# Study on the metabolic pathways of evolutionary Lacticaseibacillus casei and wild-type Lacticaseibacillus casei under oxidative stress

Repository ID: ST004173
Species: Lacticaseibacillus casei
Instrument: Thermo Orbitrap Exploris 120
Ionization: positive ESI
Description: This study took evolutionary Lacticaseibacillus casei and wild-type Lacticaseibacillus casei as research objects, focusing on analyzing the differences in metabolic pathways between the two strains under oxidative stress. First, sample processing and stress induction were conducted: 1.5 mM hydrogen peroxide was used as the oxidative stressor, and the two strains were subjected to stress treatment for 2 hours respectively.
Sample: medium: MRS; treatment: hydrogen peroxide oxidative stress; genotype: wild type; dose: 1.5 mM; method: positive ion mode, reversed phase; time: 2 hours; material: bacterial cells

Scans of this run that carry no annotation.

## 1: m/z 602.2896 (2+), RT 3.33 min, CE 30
[129.1025:7];[141.0658:27];[143.0814:37];[159.0764:34];[171.0764:43];[187.0714:16];[201.1230:14];[244.1651:19];[286.1039:50];[301.1877:7];[371.1929:20];[399.1888:13];[414.2348:100];[415.2378:22];[508.7560:49];[509.2583:30];[509.7556:12];[561.3024:9];[575.2821:8];[618.3248:66];[619.3284:25];[731.4095:35];[732.4158:13];[846.4360:38];[847.4401:16];[903.4565:47];[904.4594:21];[1016.4990:17]

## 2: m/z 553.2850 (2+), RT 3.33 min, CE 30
[120.0810:13];[127.0865:61];[129.1029:14];[143.1179:64];[155.0814:100];[169.1333:52];[171.0767:19];[187.1077:51];[197.1283:31];[226.1187:25];[226.1543:28];[244.1292:48];[254.1508:35];[272.1601:42];[285.1549:22];[311.1732:17];[329.1834:29];[396.1884:41];[453.2088:17];[582.3235:13];[621.3360:14];[649.3343:22];[706.3499:45];[707.3412:23];[834.4101:39];[835.4733:38];[920.4890:15];[936.4893:54]

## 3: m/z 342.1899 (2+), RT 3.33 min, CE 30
[72.0808:11];[75.0553:12];[86.0601:10];[86.0964:46];[87.0443:4];[90.0549:43];[101.0710:6];[120.0807:5];[129.1022:5];[143.1179:100];[144.1218:5];[147.0764:41];[155.0818:8];[169.1335:34];[170.1051:6];[170.1369:4];[171.0764:31];[171.1128:10];[197.1286:14];[226.1550:6];[254.1495:8];[268.1291:14];[339.2025:37];[340.2063:5];[367.1970:13];[396.2242:7];[424.2187:8];[513.2641:5]

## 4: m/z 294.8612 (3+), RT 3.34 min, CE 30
[114.5650:10];[120.0808:35];[123.0785:10];[123.1168:71];[124.1201:7];[136.0757:51];[143.0941:100];[143.5955:14];[156.1019:7];[159.0649:11];[162.0755:10];[166.0863:39];[184.1333:19];[190.1247:24];[193.1384:17];[202.1072:72];[203.1107:8];[216.1230:44];[223.4873:10];[227.1393:10];[245.1495:23];[250.1540:24];[250.6563:10];[264.6669:11];[302.1961:24];[345.2384:12];[416.2273:17];[459.2715:8]

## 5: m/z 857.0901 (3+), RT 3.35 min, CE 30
[183.1489:12];[199.1080:7];[217.1183:100];[218.1219:10];[226.1192:9];[256.1296:34];[268.1295:6];[274.1396:29];[311.1717:9];[408.2258:8];[442.2276:15];[467.2249:7];[493.2388:11];[499.2513:11];[536.2834:7];[539.3181:7];[564.2752:14];[578.3271:7];[621.2975:14];[728.3205:7];[863.4659:8];[969.4285:9];[1137.5164:11];[1159.6100:11];[1160.6093:7];[1194.5500:13];[1195.5293:8];[1410.6458:6]

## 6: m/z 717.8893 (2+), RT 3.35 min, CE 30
[171.0765:53];[188.1031:19];[242.1501:23];[270.1449:46];[313.1870:11];[341.1819:20];[370.2154:10];[385.2090:13];[398.2032:14];[425.2141:15];[441.2457:16];[442.2416:22];[469.2396:13];[483.2941:14];[597.3160:19];[597.8201:11];[725.3942:92];[726.3959:24];[796.4296:18];[853.4523:89];[854.4553:28];[924.4897:100];[925.4927:35];[1023.5586:12];[1080.5758:18];[1081.5879:8];[1193.6263:38];[1194.6279:16]

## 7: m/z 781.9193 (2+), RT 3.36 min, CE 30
[171.0765:14];[197.1289:11];[200.1030:5];[229.1297:6];[242.1499:7];[257.1244:21];[268.1655:11];[270.1450:11];[299.1713:6];[325.1882:9];[341.1820:7];[342.2144:23];[370.2138:8];[425.2137:6];[441.2452:6];[442.2411:9];[469.2409:6];[597.3170:11];[725.3948:31];[726.3975:7];[796.4301:7];[853.4522:30];[854.4559:10];[924.4903:33];[925.4944:12];[1080.5800:8];[1193.6279:100];[1194.6273:45]

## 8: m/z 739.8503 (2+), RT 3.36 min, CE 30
[155.0812:3];[171.0764:6];[189.0870:100];[190.0904:5];[226.1188:3];[268.1292:7];[290.1499:3];[325.1492:3];[387.2038:6];[396.1866:3];[415.1959:3];[466.2270:3];[472.2188:3];[594.2887:3];[603.2794:9];[651.3115:5];[691.3442:4];[748.3636:9];[819.3995:5];[858.4089:4];[876.4204:11];[877.4211:4];[1134.5640:3];[1143.5416:5];[1144.5409:3];[1162.5555:3];[1290.6115:6];[1291.6210:3]

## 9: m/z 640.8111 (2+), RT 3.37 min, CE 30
[155.0815:58];[171.0765:16];[181.0975:6];[183.1495:9];[229.1547:100];[230.1579:10];[238.1184:10];[245.1136:6];[256.1285:6];[268.1290:9];[286.1764:25];[300.1198:5];[342.1660:20];[343.1688:17];[397.1703:12];[415.1830:11];[416.1798:6];[454.1881:7];[484.2776:10];[541.3098:10];[585.2524:8];[612.2499:7];[669.2817:6];[740.3221:10];[779.3331:5];[797.3399:11];[1034.4564:6];[1052.4536:5]

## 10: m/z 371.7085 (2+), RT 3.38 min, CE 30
[84.0444:17];[86.0600:32];[86.0964:25];[89.0597:14];[101.0711:7];[102.0549:13];[129.1023:100];[130.0498:28];[130.1058:6];[133.0859:15];[143.0816:6];[147.0764:49];[148.0606:9];[157.0971:27];[170.0452:4];[171.0763:19];[187.0712:9];[188.1036:6];[197.1282:7];[197.1646:4];[204.0979:24];[211.1440:5];[225.1591:4];[300.1187:15];[313.1884:6];[317.1455:69];[318.1481:12];[327.2030:9]

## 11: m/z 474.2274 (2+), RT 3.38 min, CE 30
[120.0808:15];[129.1025:3];[171.0765:15];[171.1134:2];[177.1023:19];[188.1031:8];[189.0870:100];[190.0905:6];[229.1183:2];[244.0967:2];[244.1258:2];[254.1134:6];[256.1656:4];[272.1241:9];[284.1608:7];[341.1848:3];[424.1792:4];[460.2544:5];[509.2729:2];[527.2821:7];[537.2681:4];[555.2773:3]

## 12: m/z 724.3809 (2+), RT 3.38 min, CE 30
[171.0767:6];[171.1132:5];[183.1492:5];[190.0820:4];[211.1805:9];[239.1746:5];[241.1177:4];[286.1405:5];[315.1665:9];[343.1615:11];[353.2180:8];[354.2024:4];[410.2408:5];[411.7272:8];[428.2555:10];[438.2368:4];[496.7616:23];[497.2628:9];[555.2882:11];[612.3102:26];[613.3141:6];[822.4479:9];[879.4700:10];[880.4717:4];[975.4933:4];[992.5156:100];[993.5184:40];[1277.6514:5]

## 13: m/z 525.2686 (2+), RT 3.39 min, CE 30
[115.0865:4];[127.0866:15];[147.0764:15];[155.0816:30];[169.1336:8];[171.0768:4];[197.1293:4];[215.1391:34];[216.1421:3];[226.1190:6];[226.1560:5];[227.1017:6];[244.1292:100];[254.1503:13];[272.1609:24];[283.1406:2];[285.1557:4];[311.1729:4];[329.1823:9];[396.1833:6];[436.1816:2];[453.2079:4];[468.2807:3];[507.2928:2];[649.3282:3];[650.3309:2];[706.3541:4];[707.3497:2]

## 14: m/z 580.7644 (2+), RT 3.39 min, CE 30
[127.0866:42];[141.1022:24];[143.0815:16];[155.0815:81];[169.0972:34];[171.0764:55];[177.1022:81];[188.1028:33];[201.1234:13];[205.0983:16];[226.1187:53];[230.1140:16];[240.0994:26];[244.1290:100];[245.1300:13];[258.1087:71];[286.1041:30];[301.1510:67];[314.6507:13];[371.1952:29];[399.1867:34];[434.2006:32];[456.2101:21];[525.1941:33];[543.2037:39];[695.2994:27];[699.3320:35];[713.3085:40]

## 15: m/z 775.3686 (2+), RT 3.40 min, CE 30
[171.0763:31];[189.0861:4];[242.1131:3];[260.1241:100];[261.1270:8];[268.1297:6];[387.2023:5];[396.1867:3];[415.1940:4];[472.2197:5];[493.2413:3];[594.2879:4];[633.2993:3];[640.3077:3];[651.3055:6];[674.3164:10];[691.3369:5];[748.3623:8];[805.3866:3];[819.4007:5];[858.4098:6];[876.4213:11];[877.4172:4];[1134.5579:5];[1143.5447:4];[1162.5547:6];[1290.6115:10];[1291.6223:6]

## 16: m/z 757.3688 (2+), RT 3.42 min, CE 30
[155.0813:24];[171.0766:11];[183.1490:10];[215.1390:37];[216.1425:16];[226.1194:7];[229.1547:100];[268.1300:25];[286.1768:11];[325.1525:9];[399.2240:46];[436.2213:9];[493.2433:16];[496.2766:86];[497.2813:10];[550.2580:10];[553.2987:16];[661.3327:10];[718.3474:17];[736.3283:8];[775.3585:12];[778.4122:9];[793.3493:16];[961.4457:10];[1000.4378:11];[1018.4573:31];[1019.4600:12];[1213.6238:8]

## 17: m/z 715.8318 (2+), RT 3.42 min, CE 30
[155.0813:3];[171.0764:34];[188.1030:9];[242.1138:3];[256.1652:4];[260.1240:100];[261.1267:8];[284.1597:5];[290.1508:4];[301.1153:3];[318.1450:6];[344.1577:3];[355.1971:5];[370.1709:2];[372.1534:3];[407.1922:3];[412.2204:3];[446.2041:4];[455.2617:5];[472.2202:3];[483.2562:7];[489.2462:3];[517.2391:3];[577.2616:10];[627.3087:3];[655.3060:3];[689.2877:3];[854.4019:3]

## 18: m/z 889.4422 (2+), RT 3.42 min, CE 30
[171.0764:31];[188.1030:15];[242.1137:25];[242.1498:12];[260.1241:100];[285.1915:7];[290.1500:11];[313.1873:15];[318.1449:39];[335.1711:6];[341.1826:9];[389.1795:6];[403.2370:11];[407.1928:14];[415.2385:11];[431.2397:8];[446.2021:10];[483.2566:5];[487.2510:8];[489.2437:7];[502.2668:8];[517.2400:24];[531.2954:6];[559.2874:13];[577.2617:73];[602.3293:28];[630.3242:30];[1290.6107:7]

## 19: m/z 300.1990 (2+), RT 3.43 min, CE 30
[70.0651:3];[81.0700:5];[85.0285:5];[86.0965:17];[102.0914:44];[115.0391:4];[116.0704:3];[120.0444:10];[123.1169:30];[124.1201:3];[132.1019:6];[138.0551:8];[159.0650:4];[169.0607:2];[189.1236:3];[193.1385:100];[193.6403:18];[198.0550:2];[202.1075:27];[203.1105:2];[206.1470:4];[211.1082:3];[216.1232:19];[300.1991:6];[302.1961:12];[324.2173:8];[345.2393:8];[416.2284:7]

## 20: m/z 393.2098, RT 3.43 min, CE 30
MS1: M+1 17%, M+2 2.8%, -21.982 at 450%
[70.0652:1];[72.0807:1];[86.0965:2];[120.0809:1];[393.2094:100]

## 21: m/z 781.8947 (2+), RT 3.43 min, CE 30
[171.0765:3];[173.0555:3];[240.1343:3];[241.1180:7];[258.1451:6];[268.1306:3];[286.1399:9];[353.2190:6];[354.2021:3];[411.7281:4];[430.1933:4];[458.1884:10];[496.7628:11];[497.2639:5];[525.2671:4];[543.2778:5];[555.2890:8];[612.3107:16];[613.3163:3];[822.4454:7];[879.4686:7];[975.4960:5];[992.5161:100];[993.5183:37];[1105.6029:5];[1162.6195:5];[1277.6476:9];[1278.6565:4]

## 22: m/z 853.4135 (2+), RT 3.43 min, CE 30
[171.0764:60];[175.1075:17];[214.1187:14];[242.1135:100];[268.1292:15];[313.1873:44];[341.1820:37];[387.2028:11];[396.1860:8];[415.1966:8];[416.2139:50];[594.2885:11];[651.3097:13];[691.3447:10];[748.3641:20];[819.3984:16];[830.4028:20];[831.4066:8];[858.4102:12];[876.4212:32];[877.4235:10];[1143.5374:13];[1144.5472:8];[1162.5559:14];[1219.5730:11];[1272.6101:8];[1290.6132:41];[1291.6149:20]

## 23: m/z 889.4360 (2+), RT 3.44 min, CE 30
[157.0971:12];[171.0764:68];[188.1031:13];[214.1186:17];[242.1136:100];[246.1449:15];[260.1240:39];[268.1293:17];[313.1870:48];[318.1447:21];[341.1818:37];[387.2016:12];[487.2506:49];[577.2628:27];[594.2892:13];[630.3246:13];[651.3090:15];[691.3411:12];[748.3629:18];[819.3996:21];[858.4090:13];[876.4210:32];[877.4246:16];[901.4397:19];[1143.5427:16];[1162.5526:16];[1290.6118:49];[1291.6165:33]

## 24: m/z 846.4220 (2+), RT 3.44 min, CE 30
[155.0815:62];[183.1495:24];[215.1390:100];[226.1187:11];[272.1604:66];[482.2989:23];[539.3196:23];[602.2527:11];[605.7755:17];[760.3239:11];[900.4155:17];[928.4116:27];[985.4351:36];[986.4363:11];[1125.5277:28];[1126.5474:11];[1153.5237:35];[1154.5347:15];[1182.5477:16];[1210.5425:59];[1211.5485:27];[1392.6868:65];[1393.6840:31];[1420.6858:27];[1421.6733:15];[1449.7054:12];[1477.7025:36];[1478.7089:22]

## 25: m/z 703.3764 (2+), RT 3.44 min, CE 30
[155.0814:23];[171.0765:79];[187.1078:44];[244.1292:33];[256.1660:13];[284.1609:17];[399.1869:19];[440.2186:9];[482.7632:9];[612.3092:12];[618.3224:34];[618.8238:16];[624.3376:10];[837.4570:43];[838.4619:15];[952.4850:100];[953.4893:36];[964.5202:16];[965.5213:9];[992.5167:22];[993.5170:9];[1049.5408:23];[1050.5492:11];[1065.5712:21];[1122.5914:31];[1123.5933:13];[1235.6394:24];[1236.6373:12]

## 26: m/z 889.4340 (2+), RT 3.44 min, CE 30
[171.0764:62];[214.1187:15];[242.1135:100];[243.1159:11];[246.1444:13];[260.1235:15];[268.1287:16];[313.1869:47];[318.1446:12];[341.1822:39];[387.2037:12];[487.2500:54];[577.2645:10];[594.2884:14];[651.3108:20];[691.3401:12];[748.3612:20];[819.3968:19];[858.4087:15];[876.4211:36];[877.4211:14];[901.4428:22];[902.4451:12];[1143.5481:17];[1144.5435:13];[1162.5515:14];[1290.6139:49];[1291.6140:31]

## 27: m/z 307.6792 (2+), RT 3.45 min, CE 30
[68.0494:4];[70.0650:6];[72.0808:44];[85.0283:3];[86.0600:91];[86.0964:33];[87.0633:3];[116.0703:3];[120.0807:5];[129.1022:62];[130.1055:3];[143.1176:2];[157.0971:16];[189.0869:100];[190.0910:7];[197.1651:7];[211.1446:5];[214.1177:5];[225.1598:7];[228.1342:3];[238.1545:2];[256.1656:5];[285.1922:5];[299.2078:3];[313.1868:8];[324.2284:2];[327.2024:4];[398.2746:2]

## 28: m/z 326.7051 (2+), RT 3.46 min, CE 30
[70.0651:63];[72.0808:56];[84.0444:6];[86.0964:46];[101.0710:2];[115.0865:4];[130.0500:10];[147.0764:29];[169.1335:22];[185.1647:42];[186.1681:4];[191.1466:2];[197.1284:15];[211.1437:3];[213.1597:14];[218.0656:2];[227.1024:15];[244.1290:100];[245.1324:9];[310.2123:9]

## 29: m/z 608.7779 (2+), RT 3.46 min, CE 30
[143.0816:5];[171.0765:33];[177.1025:12];[188.1030:15];[189.0871:100];[190.0905:6];[205.0977:3];[256.1655:9];[284.1609:10];[337.1498:4];[341.1842:6];[355.1608:6];[371.1562:11];[375.1670:4];[412.1807:5];[428.1772:5];[460.2567:11];[488.2560:3];[513.2322:9];[523.2122:5];[541.2257:31];[542.2302:5];[559.2355:5];[711.3010:3];[729.3052:17];[730.3036:4];[796.3795:4];[824.3756:3]

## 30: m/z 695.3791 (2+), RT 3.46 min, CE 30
[155.0816:23];[171.0764:77];[187.1078:51];[188.1029:8];[244.1289:35];[256.1656:14];[284.1608:21];[399.1874:20];[474.7654:11];[608.3421:15];[610.3251:31];[610.8267:14];[612.3087:14];[821.4630:49];[822.4668:16];[936.4901:100];[937.4913:34];[948.5243:20];[976.5233:23];[977.5233:8];[1033.5450:24];[1034.5490:11];[1049.5712:18];[1050.5852:8];[1106.5984:26];[1107.5978:14];[1219.6420:26];[1220.6383:12]

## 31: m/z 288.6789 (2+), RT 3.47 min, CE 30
[70.0652:52];[72.0809:4];[86.0964:47];[87.0998:2];[110.0713:62];[111.0753:2];[116.0706:100];[117.0742:4];[129.1024:4];[138.0662:2];[143.1178:5];[160.6078:8];[171.1129:2];[175.1078:2];[178.1342:4];[183.1491:2];[206.1289:2];[211.1446:3];[223.1554:32];[224.1579:3];[229.0976:2];[251.1503:43];[252.1531:5]

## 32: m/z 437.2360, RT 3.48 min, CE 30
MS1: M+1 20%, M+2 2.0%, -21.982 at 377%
[70.0651:1];[86.0964:1];[437.2354:100]

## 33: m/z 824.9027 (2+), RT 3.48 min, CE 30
[171.0765:65];[189.1229:15];[214.1190:11];[242.1136:66];[260.1230:8];[268.1298:12];[313.1878:8];[359.1926:100];[360.1952:10];[387.2045:10];[396.1890:8];[506.2630:7];[594.2869:9];[633.2991:7];[640.3091:8];[651.3070:11];[691.3452:10];[748.3665:15];[773.3850:23];[819.3972:10];[858.4141:9];[876.4231:22];[877.4274:8];[1134.5663:7];[1143.5425:11];[1162.5603:11];[1290.6116:20];[1291.6144:14]

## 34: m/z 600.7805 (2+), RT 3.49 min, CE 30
[143.0812:4];[171.0764:34];[173.0921:100];[174.0958:4];[177.1022:11];[185.0928:3];[188.1030:16];[245.1131:3];[256.1659:9];[284.1604:12];[337.1497:6];[341.1839:7];[355.1567:7];[371.1565:11];[394.1708:4];[412.1807:4];[428.1771:4];[430.2315:5];[460.2556:11];[513.2282:8];[523.2127:6];[541.2254:33];[542.2242:5];[543.2410:5];[713.3117:14];[714.3113:4];[796.3898:4];[824.3847:4]

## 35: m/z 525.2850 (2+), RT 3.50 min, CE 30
[115.0866:6];[127.0865:43];[143.1179:42];[155.0814:56];[171.0766:6];[171.1129:20];[183.1489:20];[187.1077:100];[213.1238:6];[215.1393:6];[240.1710:5];[244.1295:24];[254.1502:6];[256.1295:7];[268.1295:19];[268.1660:9];[272.1613:12];[311.1712:12];[325.1487:17];[341.2206:9];[357.1772:43];[408.2248:12];[426.2354:6];[454.2291:56];[455.2327:8];[511.2491:31];[535.2870:8];[578.3239:6]

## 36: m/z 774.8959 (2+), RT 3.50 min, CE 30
[155.0813:56];[183.1488:21];[215.1390:100];[216.1426:14];[268.1648:11];[272.1608:55];[482.2965:14];[493.2767:8];[505.2400:8];[533.7493:9];[539.3134:12];[784.3623:17];[841.3798:24];[842.3826:12];[981.4717:13];[1009.4663:19];[1010.4689:9];[1066.4935:40];[1067.4990:25];[1068.4933:8];[1204.6205:8];[1248.6327:55];[1249.6390:34];[1250.6443:8];[1276.6256:24];[1277.6238:16];[1333.6450:31];[1334.6505:23]

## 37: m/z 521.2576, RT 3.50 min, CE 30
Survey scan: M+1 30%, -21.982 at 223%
[57.9181:5];[70.0651:1];[86.0965:1];[521.2563:100]

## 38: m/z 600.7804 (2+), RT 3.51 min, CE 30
[143.0819:6];[171.0765:35];[172.0799:6];[173.0921:100];[174.0956:18];[177.1020:12];[185.0918:4];[188.1033:20];[256.1653:9];[284.1596:10];[337.1508:5];[341.1826:4];[355.1602:6];[371.1569:10];[372.1598:5];[412.1841:5];[428.1772:4];[460.2571:9];[461.2593:7];[513.2303:7];[514.2327:5];[523.2110:5];[541.2258:23];[542.2272:18];[543.2377:6];[713.3082:7];[714.3093:9];[797.3853:4]

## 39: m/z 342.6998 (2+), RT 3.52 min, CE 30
[72.0808:13];[86.0964:60];[87.0553:9];[87.0997:2];[102.0914:3];[116.0706:9];[123.1167:3];[133.0608:21];[183.1488:3];[185.1649:6];[197.1285:2];[199.1803:6];[211.1448:3];[213.0869:42];[213.1587:3];[214.0910:3];[214.1487:5];[215.1389:24];[230.1134:35];[231.1169:3];[243.1338:100];[244.1371:10];[340.1860:5];[356.2179:22];[357.2213:4]

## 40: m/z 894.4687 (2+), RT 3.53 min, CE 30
[155.0816:4];[169.1335:13];[197.1285:4];[254.1498:10];[266.1134:7];[337.1870:13];[339.2393:4];[355.1979:5];[365.1819:10];[394.2094:4];[422.2035:19];[440.2139:6];[525.3030:5];[553.2988:6];[618.3224:5];[624.3359:5];[837.4577:23];[838.4586:6];[952.4852:14];[953.4880:5];[1122.5917:5];[1218.6174:4];[1235.6382:100];[1236.6385:45];[1237.6309:3];[1348.7264:5];[1405.7463:18];[1406.7399:10]

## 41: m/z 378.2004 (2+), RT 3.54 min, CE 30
[86.0964:100];[87.0552:9];[87.0997:3];[115.0503:5];[115.0866:11];[125.0711:3];[131.0814:5];[132.1018:7];[157.0607:17];[167.0815:22];[175.0714:11];[183.1493:10];[184.1079:19];[195.0765:7];[201.1233:4];[203.0661:15];[211.1434:3];[212.1029:71];[213.1070:6];[229.1545:71];[230.1580:7];[264.1347:3];[300.1183:6];[308.1598:3];[309.1448:12];[316.1506:8];[413.2034:5];[414.1575:4]

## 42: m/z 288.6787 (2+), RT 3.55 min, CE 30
[70.0652:51];[72.0809:3];[84.0443:2];[86.0964:38];[110.0712:61];[111.0745:3];[116.0706:100];[117.0739:3];[129.1023:4];[130.0647:5];[132.1018:2];[138.0663:2];[160.6078:8];[178.1344:4];[183.1492:3];[223.1553:31];[224.1284:2];[224.1588:2];[226.9326:2];[251.1502:42];[252.1525:5]

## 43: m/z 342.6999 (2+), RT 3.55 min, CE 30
[86.0964:68];[87.0552:8];[87.1000:4];[102.0549:2];[116.0706:3];[120.0807:2];[123.1165:3];[133.0607:20];[183.1483:3];[185.1652:5];[211.1446:4];[213.0870:41];[213.1583:2];[214.0898:5];[214.1497:6];[215.1389:25];[216.1422:2];[229.1532:6];[230.1138:36];[230.1571:10];[231.1155:3];[243.1338:100];[244.1366:11];[328.2232:2];[340.1869:5];[356.2177:24];[357.2204:4];[455.2885:2]

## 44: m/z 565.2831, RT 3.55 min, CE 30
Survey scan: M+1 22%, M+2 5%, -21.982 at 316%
[70.0651:1];[565.2824:100]

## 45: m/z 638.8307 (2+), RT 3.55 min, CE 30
[155.0814:62];[159.0767:6];[183.1497:9];[187.0709:10];[187.1078:6];[215.1389:100];[216.1417:6];[217.1335:6];[226.1187:13];[226.1549:6];[268.1654:5];[272.1604:53];[283.1414:6];[408.2614:9];[412.1844:5];[436.2532:7];[451.2278:7];[465.2817:9];[482.2980:8];[493.2778:17];[495.2191:6];[539.3176:12];[550.3006:6];[552.2465:6];[661.3560:5];[707.4059:6];[777.3528:7];[795.3603:9]

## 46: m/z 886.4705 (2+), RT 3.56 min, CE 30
[155.0814:5];[169.1335:14];[187.1073:3];[197.1287:4];[254.1500:10];[266.1136:8];[337.1863:15];[339.2394:4];[355.1984:5];[365.1798:8];[394.2065:4];[396.2595:4];[422.2020:18];[440.2131:6];[525.3024:6];[553.2975:6];[608.3399:6];[610.3255:5];[821.4625:24];[822.4642:6];[936.4895:15];[937.4905:5];[1106.5950:5];[1219.6429:100];[1220.6426:44];[1332.7251:6];[1389.7495:19];[1390.7457:10]

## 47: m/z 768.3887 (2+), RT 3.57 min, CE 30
[155.0817:29];[171.0761:24];[187.0715:36];[244.0931:10];[255.1338:29];[268.1289:12];[286.1400:17];[303.1300:54];[313.1861:9];[343.1602:24];[354.2021:10];[357.1792:14];[371.1927:11];[383.1522:16];[400.1819:100];[401.1841:13];[411.2246:12];[428.2487:16];[456.2482:9];[457.2037:55];[596.3389:20];[624.3376:26];[653.3301:17];[663.3478:11];[681.3586:21];[710.3443:16];[1080.5342:37];[1081.5416:15]

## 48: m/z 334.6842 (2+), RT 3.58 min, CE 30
[71.0685:3];[86.0964:48];[88.0394:5];[120.0808:7];[125.0710:3];[132.1020:3];[133.0608:2];[141.1021:11];[156.1018:11];[166.0862:4];[167.0815:10];[183.1132:5];[183.1487:7];[184.1091:12];[195.0765:10];[201.1232:100];[202.1266:8];[212.1029:59];[213.1078:5];[229.1192:4];[229.1545:55];[230.1579:5];[264.1340:4];[292.1282:2];[309.1465:6];[326.1714:5];[343.1969:2];[394.2455:2]

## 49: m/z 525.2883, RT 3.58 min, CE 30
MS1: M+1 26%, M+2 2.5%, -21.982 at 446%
[70.0652:1];[525.2877:100]

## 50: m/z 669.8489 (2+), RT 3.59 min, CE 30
[143.1179:2];[155.0818:3];[167.0816:3];[171.0764:11];[184.1082:5];[188.1028:4];[195.0760:3];[201.1229:3];[212.1029:39];[213.1062:19];[229.1546:100];[230.1579:39];[231.1596:2];[242.1494:4];[268.1298:2];[270.1445:6];[286.1765:6];[327.1697:3];[341.1816:3];[343.1990:3];[344.2012:3];[398.2036:2];[399.2238:27];[400.2263:4];[424.2253:2];[440.2518:10];[441.2537:19];[566.2935:2]

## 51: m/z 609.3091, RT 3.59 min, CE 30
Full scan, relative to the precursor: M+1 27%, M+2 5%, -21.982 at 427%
[70.0651:1];[337.2236:1];[609.3082:100]
